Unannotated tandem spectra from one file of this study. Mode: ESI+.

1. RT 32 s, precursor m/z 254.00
# mass/charge;norm. int. (%)
237.0831;35
220.0445;4
212.0820;4
195.0204;100
194.0721;58

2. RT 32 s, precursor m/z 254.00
# mass/charge;norm. int. (%)
237.0426;37
220.0357;4
212.0753;4
194.9987;100
194.0591;60

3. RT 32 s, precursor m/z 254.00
# mass/charge;norm. int. (%)
237.0710;37
220.0288;3
212.1297;4
195.0044;100
194.0275;57

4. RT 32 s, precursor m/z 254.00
# mass/charge;norm. int. (%)
237.0987;36
220.0586;3
212.0937;4
195.0336;100
194.0818;59

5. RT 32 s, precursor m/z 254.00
# mass/charge;norm. int. (%)
237.0499;20
195.2033;100
194.0375;33

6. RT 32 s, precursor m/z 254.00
# mass/charge;norm. int. (%)
237.0603;35
219.9876;3
212.0940;4
194.9865;100
194.0508;61

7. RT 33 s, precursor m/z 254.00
# mass/charge;norm. int. (%)
237.0497;38
220.0341;4
212.0553;4
195.0214;100
194.0558;59

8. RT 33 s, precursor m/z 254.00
# mass/charge;norm. int. (%)
237.0565;34
220.0238;3
212.0392;3
194.9979;100
194.0554;61

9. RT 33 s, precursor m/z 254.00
# mass/charge;norm. int. (%)
237.1080;36
220.0707;4
212.1001;3
195.0446;100
194.0967;61

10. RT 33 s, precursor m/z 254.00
# mass/charge;norm. int. (%)
237.0465;36
220.0226;3
212.0593;3
194.9966;100
194.0269;57

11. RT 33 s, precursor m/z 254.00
# mass/charge;norm. int. (%)
237.0479;34
220.0298;3
212.0318;4
194.9985;100
194.0336;56

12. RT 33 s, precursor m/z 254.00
# mass/charge;norm. int. (%)
237.0318;36
219.9769;4
212.0376;3
194.9822;100
194.0412;60

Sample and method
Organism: Xenorhabdus nematophila
Mass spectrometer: LTQ Velos
This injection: method: LTQ Velos LC-MS/MS
Title: desferrioxamine Xenorhabdus
Tags: Xenorhabdus, Siderorophore, Desferrioxamine
